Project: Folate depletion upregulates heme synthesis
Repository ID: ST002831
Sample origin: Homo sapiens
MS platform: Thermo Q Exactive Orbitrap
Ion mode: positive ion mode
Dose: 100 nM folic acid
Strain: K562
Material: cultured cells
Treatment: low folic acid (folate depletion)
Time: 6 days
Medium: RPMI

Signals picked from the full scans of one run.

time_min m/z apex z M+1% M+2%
17.74 374.904 1.5e5 - - -
17.78 141.139 9.8e4 - - -
17.92 120.024 1.0e5 - - -
18.03 128.954 8.0e5 - - -
18.07 89.107 1.6e5 - - -
18.07 119.086 1.1e5 - - -
18.18 102.013 1.6e5 - - -
18.29 104.071 2.1e5 - - -
18.36 143.040 4.0e5 - - -
18.36 135.077 2.7e5 - - -
18.36 119.086 1.2e5 - - -
18.40 105.066 1.4e5 - - -
18.58 296.926 1.6e5 - - -
18.62 75.055 3.3e5 - - -
18.62 186.944 1.6e5 - - -
18.62 218.949 1.1e5 - - -
18.69 250.051 1.8e5 - - -
18.83 130.958 4.6e5 - - -
18.87 484.896 1.4e5 - - -
18.87 317.192 1.1e5 - - -
18.94 130.958 1.4e6 - - -
18.94 292.908 1.3e5 - - -
18.98 128.947 7.7e5 - - -
18.98 128.961 6.3e5 - - -
18.98 601.847 4.0e5 - - -
18.98 643.838 3.7e5 - - -
18.98 625.802 2.6e5 - - -
18.98 128.968 2.2e5 - - -
18.98 884.793 1.8e5 - - -
18.98 307.896 1.7e5 - - -
18.98 274.935 1.7e5 - - -
18.98 102.974 1.6e5 - - -
18.98 140.068 1.4e5 - - -
18.98 252.025 1.2e5 - - -
18.98 128.939 1.1e5 - - -
19.01 464.883 1.4e6 - - -
19.01 654.830 1.4e6 - - -
19.01 393.864 1.1e6 - - -
19.01 581.838 9.1e5 - - -
19.01 760.793 8.6e5 - - -
19.01 632.847 8.6e5 - - -
19.01 413.860 8.4e5 - - -
19.01 466.856 7.6e5 - - -
19.01 497.856 7.1e5 - - -
19.01 360.878 6.7e5 - - -
19.01 906.777 6.3e5 - - -
19.01 548.866 6.2e5 - - -
19.01 526.884 5.8e5 - - -
19.01 380.900 5.7e5 - - -
19.01 128.914 5.5e5 - - -
19.01 716.830 5.4e5 - - -
19.01 687.801 5.3e5 - - -
19.01 634.821 5.2e5 - - -
19.01 707.811 5.1e5 - - -
19.01 866.759 4.6e5 - - -
19.01 234.930 4.6e5 - - -
19.01 212.936 4.3e5 - - -
19.01 780.802 4.2e5 - - -
19.01 729.794 4.0e5 - - -
19.01 740.785 3.8e5 - - -
19.01 274.926 3.7e5 - - -
19.01 128.994 3.7e5 - - -
19.01 950.738 3.5e5 - - -
19.01 398.885 3.4e5 - - -
19.01 954.683 3.4e5 - - -
19.01 749.802 3.3e5 - - -
19.01 813.776 3.3e5 - - -
19.01 128.945 3.0e5 - - -
19.01 572.804 2.8e5 - - -
19.01 731.754 2.7e5 - - -
19.01 833.784 2.7e5 - - -
19.01 637.797 2.6e5 - - -
19.01 751.776 2.4e5 - - -
19.01 286.928 2.3e5 - - -
19.01 689.774 2.2e5 - - -
19.01 800.811 2.1e5 - - -
19.01 864.783 1.8e5 - - -
19.01 932.703 1.7e5 - - -
19.01 590.856 1.7e5 - - -
19.01 610.865 1.6e5 - - -
19.01 84.964 1.3e5 - - -
19.01 378.879 1.2e5 - - -
19.01 484.844 1.2e5 - - -
19.01 526.832 1.1e5 - - -
19.01 296.051 1.0e5 - - -
19.05 764.739 1.3e6 1 13 -
19.05 698.766 1.1e6 - - -
19.05 742.758 1.0e6 - - -
19.05 499.828 9.8e5 - - -
19.05 354.895 9.7e5 - - -
19.05 804.759 9.6e5 - - -
19.05 519.840 8.5e5 - - -
19.05 826.740 7.9e5 - - -
19.05 561.829 7.2e5 - - -
19.05 603.821 7.0e5 - - -
19.05 738.812 6.5e5 - - -
19.05 583.811 6.2e5 - - -
19.05 718.803 5.6e5 - - -
19.05 822.794 5.4e5 - - -
19.05 665.821 4.9e5 - - -
19.05 612.838 4.8e5 - - -
19.05 928.759 4.8e5 - - -
19.05 528.856 4.8e5 - - -
19.05 455.865 3.9e5 - - -
19.05 771.784 3.7e5 - - -
19.05 559.856 3.5e5 - - -
19.05 870.703 3.4e5 - - -
19.05 802.784 3.4e5 - - -
19.05 685.829 3.4e5 - - -
19.05 875.775 2.9e5 - - -
19.05 769.811 2.5e5 - - -
19.05 542.321 2.4e5 - - -
19.05 835.758 2.4e5 - - -
19.05 793.766 2.3e5 - - -
19.05 990.757 2.3e5 - - -
19.05 817.721 2.3e5 - - -
19.05 784.737 2.2e5 - - -
19.05 886.766 1.8e5 - - -
19.05 877.747 1.7e5 - - -
19.05 910.721 1.7e5 - - -
19.05 467.344 1.3e5 - - -
19.05 520.339 1.1e5 - - -
19.05 509.349 1.1e5 - - -
19.05 73.196 1.0e5 - - -
19.08 358.892 1.5e6 - - -
19.08 435.855 1.5e6 - - -
19.08 420.867 1.4e6 - - -
19.08 782.775 1.1e6 - - -
19.08 466.842 1.0e6 - - -
19.08 541.820 1.0e6 - - -
19.08 550.839 8.6e5 - - -
19.08 539.848 7.8e5 - - -
19.08 605.793 7.6e5 - - -
19.08 477.847 6.7e5 - - -
19.08 623.829 6.1e5 - - -
19.08 656.803 5.5e5 - - -
19.08 212.033 5.5e5 - - -
19.08 128.992 5.1e5 - - -
19.08 316.188 5.0e5 - - -
19.08 234.905 5.0e5 - - -
19.08 667.793 4.9e5 - - -
19.08 711.757 4.6e5 - - -
19.08 696.820 4.6e5 - - -
19.08 844.775 4.4e5 - - -
19.08 413.873 4.2e5 - - -
19.08 848.720 4.1e5 - - -
19.08 791.794 3.8e5 - - -
19.08 678.770 3.1e5 - - -
19.08 128.963 3.1e5 - - -
19.08 274.898 3.0e5 - - -
19.08 824.767 3.0e5 - - -
19.08 447.348 2.9e5 - - -
19.08 727.821 2.7e5 - - -
19.08 815.748 2.6e5 - - -
19.08 855.766 2.4e5 - - -
19.08 308.886 1.9e5 - - -
19.08 317.916 1.9e5 - - -
19.08 655.832 1.8e5 - - -
19.08 464.857 1.5e5 - - -
19.08 753.748 1.4e5 - - -
19.08 939.748 1.3e5 - - -
19.08 374.857 1.3e5 - - -
19.08 361.380 1.0e5 - - -
19.12 236.922 8.9e5 - - -
19.12 645.811 5.3e5 - - -
19.12 709.784 4.1e5 - - -
19.12 625.787 3.9e5 - - -
19.12 234.908 3.6e5 - - -
19.12 837.723 2.5e5 - - -
19.12 169.950 2.2e5 - - -
19.12 162.954 2.2e5 - - -
19.12 517.865 1.5e5 - - -
19.12 128.972 1.4e5 - - -
19.12 908.747 1.2e5 - - -
19.16 572.805 2.1e5 - - -
19.16 170.950 1.9e5 - - -
19.16 762.765 1.8e5 - - -
19.16 320.905 1.1e5 - - -
19.16 394.366 1.1e5 - - -
19.19 128.959 1.2e6 - - -
19.19 128.949 1.2e6 - - -
19.19 128.937 2.1e5 - - -
19.19 166.975 2.0e5 - - -
19.19 128.965 1.9e5 - - -
19.19 226.937 1.4e5 - - -
19.19 888.741 1.1e5 - - -
19.23 234.077 9.1e5 - - -
19.23 202.922 2.7e5 - - -
19.23 180.964 2.6e5 - - -
19.23 128.963 1.8e5 - - -
19.23 268.893 1.7e5 - - -
19.23 261.121 1.1e5 - - -
19.23 140.068 9.8e4 - - -
19.26 186.944 1.6e5 - - -
19.26 162.929 1.4e5 - - -
19.30 140.972 3.1e5 - - -
19.48 462.821 2.4e5 - - -
19.48 502.813 1.7e5 - - -
19.52 250.892 6.8e5 - - -
19.52 290.884 6.6e5 - - -
